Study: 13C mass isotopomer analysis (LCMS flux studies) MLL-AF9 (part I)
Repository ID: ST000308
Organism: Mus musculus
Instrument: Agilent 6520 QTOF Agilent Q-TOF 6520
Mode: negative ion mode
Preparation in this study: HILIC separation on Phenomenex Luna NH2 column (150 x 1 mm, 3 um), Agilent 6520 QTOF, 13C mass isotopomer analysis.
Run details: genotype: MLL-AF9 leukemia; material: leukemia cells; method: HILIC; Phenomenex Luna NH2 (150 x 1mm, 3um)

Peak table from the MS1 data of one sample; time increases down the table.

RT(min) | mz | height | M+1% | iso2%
1.22 | 347.091 | 1.2e3 | - | -
1.25 | 445.227 | 1.3e3 | - | -
1.32 | 793.583 | 1.7e3 | - | -
1.33 | 777.558 | 1.5e3 | - | -
1.33 | 794.569 | 1.3e3 | - | -
1.35 | 207.068 | 4.1e3 | 20 | -
1.35 | 778.573 | 1.6e3 | - | -
1.35 | 407.155 | 1.5e3 | - | -
1.37 | 793.588 | 1.8e3 | - | -
1.38 | 858.623 | 1.2e3 | - | -
1.38 | 639.207 | 1.2e3 | - | -
1.38 | 756.573 | 1.2e3 | - | -
1.40 | 465.152 | 4.6e3 | - | -
1.40 | 662.538 | 3.0e3 | - | -
1.40 | 406.156 | 2.5e3 | - | -
1.40 | 688.616 | 2.2e3 | - | -
1.40 | 654.548 | 2.0e3 | - | -
1.42 | 606.479 | 2.0e3 | - | -
1.42 | 635.503 | 1.6e3 | - | -
1.43 | 669.605 | 1.6e3 | - | -
1.45 | 677.543 | 2.9e3 | - | -
1.45 | 656.569 | 2.1e3 | - | -
1.45 | 581.076 | 1.7e3 | - | -
1.45 | 667.594 | 1.5e3 | - | -
1.45 | 525.142 | 1.3e3 | - | -
1.45 | 271.153 | 1.3e3 | - | -
1.47 | 658.557 | 2.8e3 | - | -
1.47 | 652.542 | 2.7e3 | 67 | -
1.47 | 607.483 | 1.7e3 | - | -
1.47 | 401.044 | 1.6e3 | - | -
1.47 | 831.619 | 1.2e3 | - | -
1.48 | 678.545 | 2.1e3 | - | -
1.48 | 671.618 | 1.7e3 | - | -
1.48 | 600.231 | 1.3e3 | - | -
1.50 | 630.497 | 2.8e3 | - | -
1.50 | 671.266 | 2.5e3 | - | -
1.50 | 289.057 | 2.2e3 | - | -
1.50 | 655.539 | 2.0e3 | - | -
1.50 | 753.552 | 1.8e3 | - | -
1.50 | 654.552 | 1.7e3 | - | -
1.50 | 817.608 | 1.5e3 | - | -
1.50 | 672.610 | 1.4e3 | - | -
1.50 | 673.263 | 1.2e3 | - | -
1.52 | 473.218 | 4.7e3 | - | -
1.52 | 431.299 | 1.6e3 | - | -
1.53 | 409.264 | 3.5e3 | - | -
1.53 | 421.145 | 3.3e3 | - | -
1.53 | 359.116 | 1.3e3 | - | -
1.55 | 517.267 | 1.8e3 | - | -
1.55 | 420.146 | 1.3e3 | - | -
1.55 | 433.171 | 1.2e3 | - | -
1.57 | 330.080 | 3.4e3 | - | -
1.57 | 215.030 | 2.1e3 | - | -
1.57 | 450.101 | 1.7e3 | - | -
1.57 | 545.285 | 1.3e3 | - | -
1.57 | 358.153 | 1.3e3 | - | -
1.57 | 661.360 | 1.2e3 | - | -
1.58 | 329.093 | 4.5e3 | - | -
1.58 | 390.130 | 2.9e3 | - | -
1.58 | 389.124 | 2.7e3 | - | -
1.58 | 333.107 | 2.2e3 | - | -
1.58 | 431.173 | 2.0e3 | - | -
1.58 | 332.094 | 2.0e3 | - | -
1.58 | 425.092 | 1.8e3 | - | -
1.58 | 209.933 | 1.8e3 | - | -
1.58 | 360.140 | 1.6e3 | - | -
1.58 | 331.917 | 1.4e3 | - | -
1.58 | 664.314 | 1.2e3 | - | -
1.58 | 458.212 | 1.2e3 | - | -
1.58 | 459.198 | 1.2e3 | - | -
1.60 | 423.096 | 3.9e3 | - | -
1.60 | 288.066 | 2.7e3 | - | -
1.60 | 317.095 | 2.7e3 | - | -
1.60 | 372.133 | 2.1e3 | - | -
1.60 | 316.064 | 2.1e3 | - | -
1.60 | 529.283 | 2.0e3 | 51 | -
1.60 | 502.247 | 1.8e3 | - | -
1.60 | 215.034 | 1.7e3 | - | -
1.60 | 290.071 | 1.6e3 | - | -
1.60 | 373.127 | 1.3e3 | - | -
1.60 | 315.110 | 1.3e3 | - | -
1.60 | 291.096 | 1.2e3 | - | -
1.62 | 422.108 | 2.7e3 | - | -
1.62 | 161.841 | 2.5e3 | - | -
1.62 | 486.248 | 2.4e3 | - | -
1.62 | 303.078 | 2.4e3 | - | -
1.62 | 424.099 | 2.3e3 | - | -
1.62 | 276.931 | 2.1e3 | - | -
1.62 | 333.101 | 1.9e3 | - | -
1.62 | 543.275 | 1.6e3 | - | -
1.62 | 168.913 | 1.4e3 | - | -
1.62 | 174.986 | 1.3e3 | - | -
1.62 | 488.256 | 1.3e3 | - | -
1.62 | 519.261 | 1.3e3 | - | -
1.62 | 484.232 | 1.3e3 | - | -
1.62 | 580.253 | 1.2e3 | - | -
1.63 | 234.922 | 4.5e3 | - | -
1.63 | 336.897 | 4.5e3 | 33 | 24
1.63 | 233.923 | 4.4e3 | - | -
1.63 | 288.908 | 4.3e3 | - | -
